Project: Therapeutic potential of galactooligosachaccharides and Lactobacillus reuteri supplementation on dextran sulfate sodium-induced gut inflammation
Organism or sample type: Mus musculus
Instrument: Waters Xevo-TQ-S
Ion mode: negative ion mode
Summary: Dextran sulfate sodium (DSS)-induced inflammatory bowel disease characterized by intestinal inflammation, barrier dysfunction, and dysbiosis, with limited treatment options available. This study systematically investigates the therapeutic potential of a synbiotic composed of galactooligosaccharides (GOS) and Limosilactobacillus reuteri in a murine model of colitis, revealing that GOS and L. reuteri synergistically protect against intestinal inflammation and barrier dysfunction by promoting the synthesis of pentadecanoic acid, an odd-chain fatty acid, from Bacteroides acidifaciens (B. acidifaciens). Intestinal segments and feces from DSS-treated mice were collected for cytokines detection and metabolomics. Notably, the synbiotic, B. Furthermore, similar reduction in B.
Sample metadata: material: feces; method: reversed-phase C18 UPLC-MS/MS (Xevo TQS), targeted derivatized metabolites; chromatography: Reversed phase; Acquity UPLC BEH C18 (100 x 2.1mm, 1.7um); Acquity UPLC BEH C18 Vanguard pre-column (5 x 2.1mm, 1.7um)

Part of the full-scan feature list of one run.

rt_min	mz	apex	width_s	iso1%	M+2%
8.24	547.200	6.3e3	2	-	-
8.25	264.100	1.3e5	3	-	-
8.30	357.400	1.3e6	3	-	-
8.30	360.400	1.0e4	2	-	-
8.30	281.100	1.4e3	3	-	-
8.33	528.000	4.6e5	3	-	-
8.35	526.080	1.5e4	2	-	-
8.36	583.000	4.8e3	2	-	-
8.37	540.000	9.0e4	4	-	-
8.37	599.000	1.6e4	4	-	-
8.37	264.100	1.3e4	2	-	-
8.38	278.100	8.2e3	3	-	-
8.38	281.100	2.9e3	2	-	-
8.44	526.080	1.0e4	2	-	-
8.45	278.100	3.1e3	2	-	-
8.46	547.200	4.2e3	1	-	-
8.48	663.270	6.1e3	3	-	-
8.48	281.100	8.6e2	3	-	-
8.49	526.080	1.2e4	2	-	-
8.50	264.100	4.7e4	4	-	-
8.50	278.100	5.7e3	1	-	-
8.50	603.000	3.3e4	3	-	-
8.51	526.080	7.9e3	1	-	-
8.53	599.000	5.2e3	2	-	-
8.54	528.000	1.9e5	4	-	-
8.55	278.100	9.4e3	1	-	-
8.56	357.400	9.6e2	2	-	-
8.56	540.000	8.1e4	5	-	-
8.61	264.100	2.7e4	3	-	-
8.62	542.200	9.7e5	4	-	-
8.64	526.080	9.5e3	2	-	-
8.67	281.100	5.5e3	2	-	-
8.67	278.100	5.8e4	1	-	-
8.68	526.080	1.4e4	2	-	-
8.69	528.000	2.6e4	2	-	-
8.70	550.100	5.7e3	1	-	-
8.71	599.000	1.1e3	2	-	-
8.72	278.100	1.3e4	1	-	-
8.73	540.000	1.8e5	4	-	-
8.73	550.100	8.6e3	2	-	-
8.75	526.080	1.0e4	3	-	-
8.78	278.100	2.1e4	2	-	-
8.79	264.100	1.4e5	2	-	-
8.80	502.100	1.2e6	3	-	-
8.80	357.400	2.0e3	2	-	-
8.80	360.400	3.1e3	1	-	-
8.81	542.200	9.1e6	3	-	-
8.84	498.100	1.4e4	1	-	-
8.84	528.000	1.2e4	1	-	-
8.90	526.080	5.7e3	4	-	-
8.93	502.100	1.5e4	2	-	-
8.95	357.400	4.1e3	2	-	-
8.95	547.200	1.3e3	1	-	-
8.96	599.000	6.2e3	1	-	-
8.96	264.100	5.8e3	3	-	-
8.96	528.000	2.3e4	3	-	-
8.98	526.080	2.2e4	1	-	-
8.99	360.400	2.7e3	1	-	-
9.00	542.200	2.0e7	3	-	-
9.01	547.200	8.8e3	1	-	-
9.04	278.100	2.3e5	4	-	-
9.04	564.100	5.3e3	1	-	-
9.05	528.000	4.3e4	1	-	-
9.05	357.400	3.2e3	3	-	-
9.06	526.080	4.6e2	1	-	-
9.07	547.200	7.9e4	3	-	-
9.08	264.100	3.3e4	4	-	-
9.16	526.080	1.2e4	2	-	-
9.17	498.100	2.0e4	1	-	-
9.18	278.100	3.0e4	4	-	-
9.19	281.100	1.6e3	2	-	-
9.20	542.200	8.5e5	4	-	-
9.20	264.100	2.8e4	3	-	-
9.21	528.000	6.3e4	5	-	-
9.23	526.080	1.1e4	2	-	-
9.25	278.100	9.5e3	2	-	-
9.26	540.000	2.6e5	4	-	-
9.29	526.080	2.5e4	1	-	-
9.29	528.000	1.4e4	1	-	-
9.30	550.100	2.4e6	3	-	-
9.35	357.400	5.1e3	1	-	-
9.38	264.100	1.2e4	2	-	-
9.39	540.000	3.7e4	2	-	-
9.39	278.100	1.3e4	1	-	-
9.41	550.100	5.5e6	3	-	-
9.42	281.100	5.4e3	2	-	-
9.50	540.000	2.2e5	7	-	-
9.51	264.100	1.5e5	3	-	-
9.52	526.080	2.3e5	3	-	-
9.54	528.000	8.5e4	3	-	-
9.54	564.100	4.7e3	2	-	-
9.56	278.100	7.7e3	3	-	-
9.57	542.200	9.0e4	5	-	-
9.63	528.000	2.9e4	2	-	-
9.65	357.400	2.6e5	2	-	-
9.66	278.100	3.9e3	3	-	-
9.66	540.000	3.3e4	3	-	-
9.68	526.080	1.8e5	3	-	-
9.69	264.100	1.9e4	2	-	-
9.70	550.100	1.6e4	3	-	-
9.72	564.100	1.9e4	3	-	-
9.73	583.000	4.0e3	2	-	-
9.78	542.200	3.4e5	4	-	-
9.78	599.000	1.1e4	1	-	-
9.79	603.000	1.6e6	3	-	-
9.80	264.100	2.2e4	2	-	-
9.81	357.400	2.8e3	2	-	-
9.81	281.100	9.4e5	3	-	-
9.84	278.100	2.7e5	4	-	-
9.84	528.000	5.6e4	4	-	-
9.85	526.080	1.1e6	3	-	-
9.86	550.100	5.6e3	2	-	-
9.88	540.000	3.9e4	7	-	-
9.91	264.100	1.5e4	3	-	-
9.93	603.000	6.5e3	3	-	-
9.95	542.200	2.2e6	3	-	-
9.95	357.400	7.9e5	4	-	-
9.97	550.100	1.1e4	3	-	-
9.97	564.100	9.3e3	2	-	-
9.97	264.100	5.0e3	1	-	-
10.01	278.100	3.4e4	2	-	-
10.03	526.080	1.1e5	2	-	-
10.08	281.100	3.4e4	3	-	-
